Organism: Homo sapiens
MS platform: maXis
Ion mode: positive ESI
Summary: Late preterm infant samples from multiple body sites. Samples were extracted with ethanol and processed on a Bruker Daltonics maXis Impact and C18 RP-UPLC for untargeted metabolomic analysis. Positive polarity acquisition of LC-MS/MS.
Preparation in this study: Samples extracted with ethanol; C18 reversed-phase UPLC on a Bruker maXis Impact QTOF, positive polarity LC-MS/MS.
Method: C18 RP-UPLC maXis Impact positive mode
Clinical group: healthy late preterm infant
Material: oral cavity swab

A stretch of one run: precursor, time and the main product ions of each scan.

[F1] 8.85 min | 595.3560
top [>60%]:
595.356
mid [5-25%]:
539.291 / 593.342
low [<5%]:
199.140 / 258.033 / 465.220 / 537.279 / 540.296 / 592.427 / 593.429

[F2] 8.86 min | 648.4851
top [>60%]:
337.111
mid [5-25%]:
87.045 / 108.089 / 117.092 / 175.136 / 278.996 / 338.115
low [<5%]:
99.083 / 115.078 / 157.124

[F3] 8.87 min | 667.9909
top [>60%]:
117.093 / 175.136
high [25-60%]:
157.108 / 233.175 / 389.259 / 447.298 / 505.344 / 563.384 / 621.439 / 665.507

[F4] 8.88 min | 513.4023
top [>60%]:
203.183
high [25-60%]:
189.168 / 191.183
mid [5-25%]:
135.118 / 192.187 / 201.167 / 204.187 / 217.200 / 393.361 / 511.405

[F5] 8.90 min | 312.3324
top [>60%]:
312.332
high [25-60%]:
149.063
mid [5-25%]:
88.078 / 105.036
low [<5%]:
70.067 / 242.287 / 310.316

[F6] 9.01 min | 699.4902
top [>60%]:
699.489
high [25-60%]:
184.077
low [<5%]:
117.092 / 157.125 / 175.136 / 186.129 / 233.179 / 389.259 / 447.305 / 505.342

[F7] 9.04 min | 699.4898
top [>60%]:
699.490
mid [5-25%]:
117.093 / 184.077 / 389.258
low [<5%]:
175.136 / 447.303 / 505.344 / 563.387 / 621.430 / 679.465

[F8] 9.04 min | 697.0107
top [>60%]:
117.093 / 175.136 / 389.255 / 447.300 / 693.466
high [25-60%]:
505.340 / 621.429 / 679.471 / 694.467 / 695.475

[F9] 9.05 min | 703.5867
top [>60%]:
184.077 / 699.991
high [25-60%]:
700.491
mid [5-25%]:
365.142 / 700.995 / 701.509
low [<5%]:
185.080 / 699.488 / 703.580

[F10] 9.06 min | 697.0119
top [>60%]:
117.093 / 447.302 / 693.467 / 694.470
high [25-60%]:
175.136 / 186.127 / 233.179 / 389.259 / 505.346 / 563.386

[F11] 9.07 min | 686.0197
top [>60%]:
117.093
high [25-60%]:
115.078 / 175.136 / 233.178 / 331.213 / 389.258 / 447.298 / 505.343 / 563.385 / 621.432

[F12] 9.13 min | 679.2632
top [>60%]:
365.142
high [25-60%]:
337.110
mid [5-25%]:
338.112 / 366.146 / 677.460
low [<5%]:
117.092 / 367.150

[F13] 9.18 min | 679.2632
top [>60%]:
365.142
high [25-60%]:
337.110
mid [5-25%]:
338.112 / 366.145
low [<5%]:
117.090 / 367.152 / 676.455 / 677.394 / 677.461

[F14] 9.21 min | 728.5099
top [>60%]:
728.510
mid [5-25%]:
117.093 / 175.136 / 563.386 / 725.508 / 725.842 / 726.179 / 726.510
low [<5%]:
447.299 / 724.985

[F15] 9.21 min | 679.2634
top [>60%]:
365.141
high [25-60%]:
337.110
mid [5-25%]:
338.114 / 366.146
low [<5%]:
87.046 / 133.087 / 365.063 / 367.147 / 677.407 / 677.482

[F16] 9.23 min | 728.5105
top [>60%]:
728.510
mid [5-25%]:
117.093 / 389.257 / 447.299 / 725.507 / 725.846 / 726.177
low [<5%]:
175.136 / 505.340 / 563.385

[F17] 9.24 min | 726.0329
top [>60%]:
117.092 / 175.137 / 447.301 / 505.343 / 723.406
high [25-60%]:
186.128 / 389.258 / 563.382 / 621.426 / 724.478

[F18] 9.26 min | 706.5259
top [>60%]:
184.077
mid [5-25%]:
108.088 / 117.093 / 157.126 / 175.136 / 185.080 / 365.141
low [<5%]:
87.046 / 115.077 / 366.146

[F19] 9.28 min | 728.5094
top [>60%]:
728.509
mid [5-25%]:
725.508 / 725.845 / 726.177
low [<5%]:
117.093 / 337.110 / 389.256 / 447.300 / 505.341 / 563.388

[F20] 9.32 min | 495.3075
top [>60%]:
495.308
low [<5%]:
174.073 / 209.034 / 249.067 / 261.116 / 362.202 / 363.205 / 492.384

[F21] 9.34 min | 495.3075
top [>60%]:
495.307
mid [5-25%]:
493.403
low [<5%]:
189.011

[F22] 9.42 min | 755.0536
top [>60%]:
117.093 / 175.137 / 184.076 / 389.258 / 447.297 / 505.343 / 563.382
high [25-60%]:
186.127 / 233.179 / 621.427

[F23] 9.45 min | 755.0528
top [>60%]:
117.093 / 175.136 / 186.127 / 389.255 / 447.299 / 505.342 / 563.384 / 621.430
high [25-60%]:
233.177 / 679.470

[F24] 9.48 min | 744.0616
top [>60%]:
117.092 / 175.136 / 389.258 / 447.297 / 505.342
high [25-60%]:
115.077 / 233.179 / 563.385 / 621.429 / 679.466

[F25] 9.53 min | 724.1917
top [>60%]:
117.092 / 409.271 / 438.293 / 447.298 / 467.316 / 496.338 / 505.339 / 563.384 / 621.427 / 720.997

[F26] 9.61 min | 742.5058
top [>60%]:
742.508
mid [5-25%]:
184.079 / 739.576
low [<5%]:
87.046 / 117.092 / 157.124 / 200.126 / 679.468 / 737.513 / 740.584

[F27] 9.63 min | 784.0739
top [>60%]:
117.092 / 175.136 / 184.076 / 186.127 / 389.256 / 447.300 / 505.345 / 563.384 / 621.425
high [25-60%]:
679.467

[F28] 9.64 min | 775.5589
top [>60%]:
117.092 / 175.135 / 389.257 / 447.299 / 505.339 / 563.382
high [25-60%]:
157.124 / 233.179 / 621.428 / 679.469

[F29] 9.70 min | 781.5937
top [>60%]:
117.092 / 175.135 / 389.257 / 447.298 / 505.340 / 563.384 / 621.425 / 679.469
high [25-60%]:
184.076 / 737.513

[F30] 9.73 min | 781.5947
top [>60%]:
117.092 / 175.135 / 184.077 / 389.257 / 447.299 / 563.384 / 621.427
high [25-60%]:
115.076 / 505.339 / 679.468
